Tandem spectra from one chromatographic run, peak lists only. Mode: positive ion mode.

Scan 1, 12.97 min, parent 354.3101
Ion m/z:
337.237,336.355,335.307,322.115,319.317,318.358,310.193,302.196,300.107,296.109,294.149,283.123,281.157,267.104,253.073,225.090,221.124,202.043,189.238,175.070,171.195,103.079
rel_int:
0.41,0.53,0.12,0.06,0.24,0.48,0.23,0.05,0.08,0.11,0.11,0.16,0.12,0.26,0.18,0.20,0.05,0.05,0.06,0.73,0.14,1.00

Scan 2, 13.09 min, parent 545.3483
Ion m/z:
528.326,527.323,526.385,510.800,509.610,502.907,502.014,501.212,487.416,486.258,485.210,483.381,482.483,459.948,457.367,447.322,438.947,425.426,409.336,314.157,247.168,207.976
rel_int:
0.26,1.00,0.10,0.11,0.16,0.09,0.17,0.24,0.20,0.10,0.20,0.10,0.19,0.23,0.10,0.39,0.14,0.10,0.12,0.10,0.12,0.09

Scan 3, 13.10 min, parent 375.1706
Ion m/z:
375.171,319.109,263.046
rel_int:
0.21,0.90,1.00

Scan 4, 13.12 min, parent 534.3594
Ion m/z:
534.360,489.303,488.300,433.240,432.237,377.177,376.174,375.171
rel_int:
0.28,0.70,0.11,1.00,0.42,0.51,0.45,0.09

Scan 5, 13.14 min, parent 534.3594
Ion m/z:
489.274,488.351,433.224,432.235
rel_int:
1.00,0.17,0.18,0.08

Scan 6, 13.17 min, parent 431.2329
Ion m/z:
375.130,320.880,318.892
rel_int:
1.00,0.24,0.11

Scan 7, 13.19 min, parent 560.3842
Ion m/z:
552.430,544.513,543.323,534.925,526.437,525.503,516.436,515.401,507.016,505.284,499.108,498.223,488.158,475.814,475.040,435.115,434.129,421.354,376.303,359.102,270.184,164.987
rel_int:
0.27,0.59,1.00,0.11,0.18,0.25,0.81,0.20,0.12,0.29,0.10,0.10,0.33,0.13,0.18,0.10,0.14,0.11,0.12,0.10,0.14,0.11

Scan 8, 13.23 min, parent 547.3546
Ion m/z:
538.359,530.482,529.325,528.217,524.908,520.258,519.331,515.526,512.394,511.331,504.223,502.346,498.884,488.253,487.349,486.401,475.824,449.320,406.414,345.678,293.699,171.119
rel_int:
0.14,0.79,1.00,0.16,0.15,0.13,0.13,0.10,0.11,0.13,0.36,0.41,0.10,0.60,0.78,0.41,0.17,0.24,0.19,0.16,0.10,0.10

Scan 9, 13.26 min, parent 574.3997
Ion m/z:
558.181,557.197,556.248,552.433,539.617,530.433,529.341,521.439,516.270,515.276,511.227,489.513,487.271,477.305,471.241,448.144,444.490,431.200,389.249,363.375,276.222,214.090
rel_int:
0.05,0.13,0.45,0.10,0.05,0.08,0.54,0.06,0.58,0.06,0.10,0.08,1.00,0.08,0.07,0.06,0.07,0.43,0.27,0.05,0.06,0.06

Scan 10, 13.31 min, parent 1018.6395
Ion m/z:
1001.343,1000.504,974.782,961.528,959.888,933.516,699.311,532.909,532.260,531.242
rel_int:
0.11,0.20,0.12,0.06,0.06,0.07,0.05,0.05,1.00,0.95

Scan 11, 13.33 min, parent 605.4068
Ion m/z:
587.418,560.411,549.282,547.946,547.268,546.357,545.217,531.429,267.329,265.215,135.056
rel_int:
0.05,0.10,0.08,0.06,1.00,0.22,0.06,0.05,0.07,0.25,0.05

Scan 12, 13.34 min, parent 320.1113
Ion m/z:
320.112,264.050,263.046
rel_int:
0.77,1.00,0.34

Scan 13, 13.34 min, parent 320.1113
Ion m/z:
264.797,263.983,263.073
rel_int:
0.05,1.00,0.27

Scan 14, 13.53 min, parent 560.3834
Ion m/z:
548.383,543.004,527.188,525.380,515.350,503.392,500.425,499.789,497.536,487.348,485.489,468.346,462.310,448.473,435.392,431.271,403.403,373.186,369.210,303.327,280.297,144.033
rel_int:
0.13,0.29,0.05,0.12,0.41,0.11,0.14,0.06,0.12,1.00,0.05,0.11,0.07,0.07,0.20,0.14,0.06,0.07,0.06,0.15,0.10,0.06

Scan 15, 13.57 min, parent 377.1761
Ion m/z:
377.177,321.115,320.112,265.052,264.049,263.046
rel_int:
0.32,1.00,0.34,0.81,0.62,0.15

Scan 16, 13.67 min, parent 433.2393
Ion m/z:
377.177,377.091,320.918,244.997,210.950,208.953,98.984
rel_int:
0.11,0.04,0.05,0.06,0.27,0.22,1.00

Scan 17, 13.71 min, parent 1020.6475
Ion m/z:
1013.302,1003.483,1002.437,992.266,988.951,982.558,942.646,936.566,935.449,922.562,769.441,737.035,700.762,677.433,660.544,648.386,604.443,534.193,533.231,532.287,531.296,415.305
rel_int:
0.09,0.11,0.29,0.13,0.17,0.07,0.08,0.11,0.18,0.07,0.10,0.14,0.09,0.14,0.06,0.17,0.10,0.48,0.81,1.00,0.29,0.10

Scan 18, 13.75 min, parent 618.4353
Ion m/z:
614.207,609.477,600.329,573.467,559.324,555.530,533.318,531.216,494.209,438.200,307.238,297.112,291.349,193.968,183.976
rel_int:
0.04,0.15,0.35,1.00,0.13,0.07,0.13,0.06,0.07,0.06,0.05,0.05,0.14,0.04,0.05

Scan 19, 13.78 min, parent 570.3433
Ion m/z:
186.077,185.077,184.073,104.107
rel_int:
0.19,0.31,1.00,0.05

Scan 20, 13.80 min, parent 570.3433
Ion m/z:
552.342,551.366,385.236,185.989,185.006,183.995
rel_int:
1.00,0.21,0.08,0.15,0.31,0.62

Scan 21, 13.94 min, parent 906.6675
Ion m/z:
819.492,647.078,599.801,531.268,530.138,504.231,416.744,233.175,175.132,172.955,158.025,129.947,117.091,115.075,103.131
rel_int:
0.20,0.09,0.07,0.08,0.07,0.05,0.07,0.08,0.28,0.06,0.06,0.06,1.00,0.28,0.07

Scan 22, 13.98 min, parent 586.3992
Ion m/z:
578.075,569.440,568.414,551.142,545.317,541.368,528.312,526.276,525.375,523.573,487.354,431.270,415.316
rel_int:
0.04,1.00,0.17,0.06,0.13,0.08,0.11,0.33,0.06,0.05,0.34,0.05,0.04

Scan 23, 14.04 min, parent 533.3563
Ion m/z:
533.357,488.300,432.237,431.233,376.174,375.171
rel_int:
0.08,0.38,0.97,0.24,1.00,0.47

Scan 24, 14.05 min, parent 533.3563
Ion m/z:
488.913,488.278,487.352,432.237,431.279
rel_int:
0.04,1.00,0.13,0.20,0.07

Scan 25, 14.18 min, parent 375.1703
Ion m/z:
375.171,319.109,263.046
rel_int:
0.54,1.00,0.49

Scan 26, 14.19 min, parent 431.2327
Ion m/z:
375.171,319.109,263.046,98.984
rel_int:
0.68,1.00,0.43,0.14

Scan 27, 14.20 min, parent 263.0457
Ion m/z:
245.130,207.169,204.104,203.114,189.190,175.105,165.174,163.024,123.102
rel_int:
1.00,0.11,0.06,0.09,0.04,0.07,0.18,0.06,0.08

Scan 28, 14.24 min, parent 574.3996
Ion m/z:
565.473,557.472,556.294,553.529,539.557,529.393,511.524,487.333,431.182,403.317,389.214,388.442,291.173
rel_int:
0.12,0.04,0.15,0.06,0.06,0.66,0.06,0.79,0.07,0.05,1.00,0.04,0.06

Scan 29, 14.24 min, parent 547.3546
Ion m/z:
537.450,532.348,376.171,375.159,359.132,302.798,290.271,187.080,186.077,185.077,184.073,173.850,154.803,98.976
rel_int:
0.04,0.04,0.07,0.10,0.04,0.04,0.04,0.11,0.58,0.56,1.00,0.04,0.04,0.04

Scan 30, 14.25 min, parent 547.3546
Ion m/z:
530.369,529.333,527.286,505.251,488.325,487.360,432.264,186.987,186.073,185.019,184.064
rel_int:
0.54,1.00,0.07,0.11,0.14,0.20,0.04,0.09,0.17,0.26,0.43

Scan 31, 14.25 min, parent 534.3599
Ion m/z:
490.305,489.303,434.243,433.240,432.235,378.180,377.178,376.176,321.112
rel_int:
0.47,0.05,1.00,0.68,0.09,0.86,0.93,0.32,0.05

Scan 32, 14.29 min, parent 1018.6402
Ion m/z:
758.821,632.304,611.701,532.263,531.259,522.270,411.210,393.400,375.152,361.229,272.146,263.037,260.054,220.275
rel_int:
0.08,0.07,0.05,1.00,0.97,0.09,0.06,0.07,0.14,0.05,0.05,0.08,0.06,0.07

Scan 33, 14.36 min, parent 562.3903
Ion m/z:
545.215,544.373,527.339,526.476,518.486,517.355,516.361,506.442,504.184,503.573,499.538,487.281,485.040,463.286,461.478,431.388,362.939,358.292,343.221,295.250,209.111,183.042
rel_int:
0.08,1.00,0.10,0.07,0.19,0.08,0.10,0.12,0.09,0.15,0.18,0.45,0.09,0.08,0.09,0.08,0.07,0.09,0.08,0.08,0.13,0.07

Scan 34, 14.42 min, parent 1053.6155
Ion m/z:
1036.270,1012.036,995.689,994.704,992.533,950.445,876.334,757.088,701.308,691.133,571.179,550.134,531.348,379.977,349.836,282.842
rel_int:
0.72,0.84,0.86,0.65,0.38,0.33,0.57,0.53,0.52,0.52,0.65,0.28,1.00,0.19,0.49,0.12

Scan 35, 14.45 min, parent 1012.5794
Ion m/z:
969.633,957.414,956.727,955.513,953.561,892.768,871.621,836.324,760.352,703.159,551.444,531.199,527.222,504.552
rel_int:
0.11,0.10,0.54,1.00,0.11,0.07,0.09,0.05,0.08,0.07,0.07,0.06,0.10,0.09

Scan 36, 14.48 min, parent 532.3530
Ion m/z:
532.354,487.296,431.234,375.171
rel_int:
0.05,0.30,0.84,1.00

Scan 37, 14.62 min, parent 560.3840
Ion m/z:
551.548,543.296,542.268,528.329,525.646,524.602,523.355,515.385,501.265,498.849,487.196,485.425,478.168,455.419,419.262,410.388,355.398,320.210,299.251,223.100,207.164,179.222
rel_int:
0.63,0.72,1.00,0.18,0.23,0.17,0.13,0.33,0.13,0.25,0.82,0.14,0.17,0.11,0.74,0.13,0.22,0.24,0.15,0.16,0.15,0.14

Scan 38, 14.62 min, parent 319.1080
Ion m/z:
319.109,263.046
rel_int:
0.37,1.00

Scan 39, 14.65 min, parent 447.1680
Ion m/z:
429.494,391.260,335.386,259.098,181.041
rel_int:
0.09,1.00,0.06,0.14,0.05

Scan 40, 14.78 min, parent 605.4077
Ion m/z:
547.339,546.266,544.151,531.530,267.237,265.263
rel_int:
1.00,0.12,0.13,0.04,0.06,0.17

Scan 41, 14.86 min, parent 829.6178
Ion m/z:
812.707,810.919,786.261,785.381,772.091,771.291,770.664,766.128,755.611,743.007,710.123,686.851,675.993,672.669,647.858,601.354,587.823,577.367,532.253,509.884,459.373,383.332
rel_int:
0.79,0.33,0.28,0.60,0.51,0.33,0.36,0.29,0.39,0.46,0.77,0.37,0.37,1.00,0.40,0.57,0.34,0.44,0.34,0.83,0.55,0.44

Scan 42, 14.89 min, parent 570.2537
Ion m/z:
570.255,552.335,551.333,527.213,509.203,227.200,186.077,185.990,185.077,184.073,167.979,105.110,104.107
rel_int:
1.00,0.03,0.02,0.06,0.21,0.05,0.05,0.07,0.13,0.49,0.17,0.06,0.27

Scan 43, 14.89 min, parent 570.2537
Ion m/z:
570.248,553.372,552.276,551.299,510.168,509.200,385.321,184.970,183.983
rel_int:
0.22,0.10,0.46,1.00,0.05,0.83,0.06,0.06,0.18

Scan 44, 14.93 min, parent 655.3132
Ion m/z:
655.315,599.253,570.256,543.190,487.128,369.182,313.120,283.109,181.026
rel_int:
0.24,0.87,0.11,1.00,0.13,0.47,0.31,0.11,0.11

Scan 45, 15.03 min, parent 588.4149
Ion m/z:
579.692,571.393,570.333,569.465,551.498,546.023,545.209,543.464,535.428,532.243,531.273,529.414,528.168,527.226,525.453,514.280,487.410,485.215,456.363,447.237,383.082,277.827
rel_int:
0.09,0.35,0.31,0.07,0.06,0.07,0.16,0.22,0.06,0.09,0.06,0.07,0.19,0.46,0.24,0.08,0.09,1.00,0.06,0.26,0.05,0.06

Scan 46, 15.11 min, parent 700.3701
Ion m/z:
655.315,599.253,543.190,369.182,313.119
rel_int:
0.82,1.00,0.46,0.22,0.08

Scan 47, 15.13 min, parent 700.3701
Ion m/z:
700.375,655.280,602.487
rel_int:
0.62,1.00,0.04

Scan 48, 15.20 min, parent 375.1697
Ion m/z:
375.171,319.109,263.046
rel_int:
0.53,1.00,0.48

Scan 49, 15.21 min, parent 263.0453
Ion m/z:
193.171,184.091,179.135,165.138,150.960,149.011,141.066,113.110,107.014,97.081,83.089
rel_int:
0.46,0.15,0.47,1.00,0.79,0.37,0.61,0.36,0.19,0.29,0.53

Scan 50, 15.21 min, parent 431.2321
Ion m/z:
375.171,319.108,263.046
rel_int:
0.70,1.00,0.44

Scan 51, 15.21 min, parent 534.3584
Ion m/z:
534.359,489.302,488.300,433.240,432.237,431.233,377.177,376.174,375.171
rel_int:
0.09,0.45,0.06,1.00,0.44,0.05,0.97,0.77,0.16

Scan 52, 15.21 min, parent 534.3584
Ion m/z:
489.289,488.359,433.243,432.256
rel_int:
1.00,0.17,0.17,0.09

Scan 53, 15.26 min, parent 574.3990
Ion m/z:
556.430,529.456,487.267,469.375,389.280
rel_int:
0.24,0.16,0.33,0.06,1.00

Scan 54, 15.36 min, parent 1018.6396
Ion m/z:
944.484,927.589,878.343,872.552,532.441,531.408,347.260
rel_int:
0.09,0.09,0.06,0.09,0.53,1.00,0.10

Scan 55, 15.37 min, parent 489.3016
Ion m/z:
433.239,432.253,377.214
rel_int:
1.00,0.27,0.12

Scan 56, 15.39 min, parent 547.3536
Ion m/z:
530.412,529.417,528.654,527.364,505.266,488.436,487.218,486.215,485.186,185.013,184.103,168.082
rel_int:
1.00,0.60,0.11,0.04,0.53,0.09,0.98,0.39,0.09,0.05,0.04,0.04

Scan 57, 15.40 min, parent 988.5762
Ion m/z:
988.568,970.458,930.598,873.342,857.107,842.390,821.417,794.723,683.728,674.609,662.149,651.640,547.360,536.536,531.300,503.143,502.227,482.242,361.151,334.180,296.107
rel_int:
1.00,0.09,0.05,0.04,0.06,0.05,0.07,0.10,0.07,0.10,0.03,0.23,0.04,0.13,0.08,0.11,0.21,0.06,0.08,0.05,0.06

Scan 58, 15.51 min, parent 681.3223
Ion m/z:
664.303,663.454,645.499,623.448,621.441,620.325,605.654,581.618,570.319,485.263,294.262,282.288,194.947
rel_int:
0.07,0.14,0.04,0.13,0.05,0.05,0.05,0.05,0.10,0.05,0.05,0.05,1.00

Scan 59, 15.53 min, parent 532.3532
Ion m/z:
532.354,487.297,431.234,375.171
rel_int:
0.05,0.28,0.83,1.00

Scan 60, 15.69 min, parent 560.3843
Ion m/z:
560.384,551.380,543.355,542.333,541.576,525.337,517.285,515.915,515.306,514.303,502.294,499.228,497.426,487.494,483.169,475.127,435.351,427.457,425.423,403.202,397.320,367.278
rel_int:
0.08,0.10,0.48,0.23,0.07,0.13,0.06,0.08,0.32,0.04,0.55,0.15,1.00,0.10,0.06,0.07,0.05,0.06,0.15,0.06,0.06,0.04

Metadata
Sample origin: Mus musculus
Instrument: LTQ Orbitrap Velos
This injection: method: LC-MS/MS lipidomics, positive mode, C18 150 mm; time: 1 days; treatment: mock (PBS); strain: C57BL/6J; extract: MPLEx chloroform/methanol, lipid phase; material: brain cortex
Dataset: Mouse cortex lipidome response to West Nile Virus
